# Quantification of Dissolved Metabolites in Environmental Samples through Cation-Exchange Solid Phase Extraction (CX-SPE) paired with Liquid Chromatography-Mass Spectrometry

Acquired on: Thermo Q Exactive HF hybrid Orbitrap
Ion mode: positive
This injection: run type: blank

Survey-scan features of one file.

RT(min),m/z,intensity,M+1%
14.59,254.900,1.3e4,-
14.60,302.905,3.0e4,-
14.60,368.877,1.2e4,-
14.62,262.913,4.8e4,-
14.62,346.054,4.4e4,-
14.62,214.907,1.5e4,-
14.62,487.985,1.2e4,-
14.64,338.872,2.5e4,-
14.64,368.037,2.2e4,-
14.64,290.908,2.0e4,-
14.64,93.034,1.3e4,-
14.64,314.854,1.3e4,-
14.64,286.859,1.2e4,-
14.65,298.880,5.8e4,-
14.65,268.926,2.8e4,-
14.65,172.922,2.0e4,-
14.65,466.004,1.7e4,-
14.65,420.877,1.5e4,-
14.65,410.857,1.4e4,-
14.65,158.097,1.3e4,-
14.65,388.875,1.3e4,-
14.67,254.916,1.5e4,-
14.67,536.165,1.3e4,-
14.67,131.118,1.2e4,-
14.70,360.867,1.4e4,-
14.70,121.966,1.3e4,-
14.73,310.877,3.6e4,-
14.73,495.958,3.0e4,-
14.73,396.847,2.8e4,-
14.73,222.879,2.1e4,-
14.73,313.996,1.9e4,-
14.73,442.859,1.6e4,-
14.73,163.123,1.4e4,-
14.75,270.885,6.8e4,-
14.75,376.008,4.0e4,-
14.75,120.056,3.8e4,-
14.75,220.887,3.2e4,-
14.75,418.829,2.2e4,-
14.75,164.107,2.0e4,-
14.75,106.066,1.8e4,-
14.75,108.045,1.7e4,-
14.75,362.848,1.6e4,-
14.75,412.816,1.6e4,-
14.75,262.872,1.5e4,-
14.75,103.095,1.5e4,-
14.75,615.907,1.4e4,-
14.75,118.117,1.3e4,-
14.75,206.909,1.2e4,-
14.77,96.056,5.1e4,-
14.77,97.051,2.5e4,-
14.77,144.081,1.7e4,-
14.78,346.844,3.3e4,-
14.78,142.004,1.7e4,-
14.78,308.848,1.5e4,-
14.78,416.373,1.4e4,-
14.78,115.050,1.4e4,-
14.78,140.143,1.3e4,-
14.80,286.866,2.2e4,-
14.80,98.097,1.7e4,-
14.80,482.797,1.6e4,-
14.80,150.091,1.5e4,-
14.80,546.751,1.5e4,-
14.80,105.074,1.5e4,-
14.80,498.855,1.4e4,-
14.80,93.034,1.2e4,-
14.81,524.769,6.3e4,-
14.81,184.949,5.2e4,-
14.81,207.109,4.1e4,-
14.81,304.899,3.8e4,-
14.81,424.848,1.8e4,-
14.81,406.814,1.7e4,-
14.81,190.108,1.6e4,-
14.81,325.897,1.6e4,-
14.81,98.985,1.6e4,-
14.81,176.139,1.5e4,-
14.81,134.097,1.5e4,-
14.81,342.900,1.4e4,-
14.81,141.102,1.3e4,-
14.81,164.136,1.3e4,-
14.81,356.839,1.3e4,-
14.81,230.248,1.2e4,-
14.83,180.109,2.2e4,-
14.83,356.022,1.8e4,-
14.83,228.123,1.7e4,-
14.83,355.030,1.7e4,-
14.83,280.858,1.3e4,-
14.83,198.185,1.2e4,-
14.85,144.934,4.3e4,-
14.85,370.000,1.5e4,-
14.85,180.102,1.4e4,-
14.85,120.081,1.3e4,-
14.86,451.994,2.4e4,-
14.86,713.874,2.4e4,-
14.86,179.010,2.1e4,-
14.86,86.072,1.2e4,-
14.88,158.913,6.1e4,-
14.88,737.730,2.5e4,-
14.88,148.097,1.5e4,-
14.88,229.199,1.4e4,-
14.88,141.091,1.3e4,-
14.88,329.280,1.3e4,-
14.88,227.255,1.3e4,-
14.89,372.926,5.4e4,-
14.89,252.138,4.9e4,-
14.89,213.094,3.6e4,-
14.89,727.819,2.6e4,-
14.89,722.863,2.0e4,-
14.89,260.001,1.9e4,-
14.89,216.079,1.8e4,-
14.89,218.975,1.6e4,-
14.89,148.112,1.5e4,-
14.89,335.910,1.5e4,-
14.89,217.107,1.5e4,-
14.89,145.097,1.5e4,-
14.89,575.808,1.3e4,-
14.91,252.977,6.7e4,-
14.91,487.921,3.6e4,-
14.91,290.073,2.6e4,-
14.91,235.951,2.6e4,-
14.91,367.971,2.3e4,-
14.91,464.993,1.5e4,-
14.91,717.908,1.4e4,-
14.91,261.943,1.3e4,-
14.93,492.876,5.3e4,-
14.93,217.077,5.1e4,-
14.93,617.781,4.9e4,-
14.93,612.825,4.1e4,-
14.93,607.870,3.9e4,-
14.93,251.991,3.7e4,-
14.93,248.022,2.6e4,-
14.93,732.775,2.6e4,-
14.93,504.782,2.4e4,-
14.93,482.965,2.2e4,-
14.93,312.041,1.8e4,-
14.93,259.928,1.7e4,-
14.93,352.260,1.7e4,-
14.93,452.322,1.7e4,-
14.93,115.095,1.4e4,-
14.93,84.081,1.4e4,-
14.93,166.086,1.2e4,-
14.93,134.071,1.2e4,-
14.94,622.736,5.3e4,-
14.94,384.832,4.8e4,-
14.94,602.914,2.5e4,-
14.94,264.892,2.2e4,-
14.94,360.855,1.7e4,-
14.94,303.914,1.6e4,-
14.94,127.050,1.3e4,-
14.94,722.509,1.3e4,-
14.96,518.761,3.0e4,-
14.96,349.117,2.5e4,-
14.96,591.403,2.0e4,-
14.96,137.071,1.4e4,-
14.97,460.815,5.5e4,-
14.97,593.925,5.4e4,-
14.97,420.793,2.3e4,-
14.97,455.859,2.2e4,-
14.97,263.887,2.2e4,-
14.97,406.815,2.0e4,-
14.97,170.118,2.0e4,-
14.97,183.102,1.7e4,-
14.97,181.170,1.5e4,-
14.97,257.128,1.4e4,-
14.97,139.075,1.4e4,-
14.97,150.113,1.3e4,-
14.97,111.081,1.3e4,-
14.97,158.081,1.3e4,-
14.99,398.811,6.9e4,-
14.99,296.045,6.0e4,-
14.99,497.832,6.0e4,-
14.99,742.685,2.9e4,-
14.99,292.014,2.8e4,-
14.99,580.764,2.8e4,-
14.99,644.718,2.7e4,-
14.99,310.959,1.8e4,-
14.99,638.709,1.7e4,-
14.99,107.050,1.6e4,-
14.99,489.950,1.6e4,-
14.99,369.101,1.3e4,-
15.01,104.107,5.0e4,-
15.01,216.095,2.2e4,-
15.01,700.713,1.9e4,-
15.01,475.972,1.9e4,-
15.01,764.667,1.8e4,-
15.01,396.925,1.6e4,-
15.01,624.732,1.5e4,-
15.01,304.175,1.4e4,-
15.01,384.221,1.4e4,-
15.01,184.170,1.4e4,-
15.01,114.055,1.4e4,-
15.01,325.897,1.3e4,-
15.01,140.107,1.3e4,-
15.01,101.079,1.2e4,-
15.02,546.751,2.0e4,-
15.02,285.229,1.5e4,-
15.04,448.783,2.4e4,-
15.04,618.804,1.7e4,-
15.04,492.324,1.5e4,-
15.04,355.934,1.3e4,-
15.04,551.953,1.3e4,-
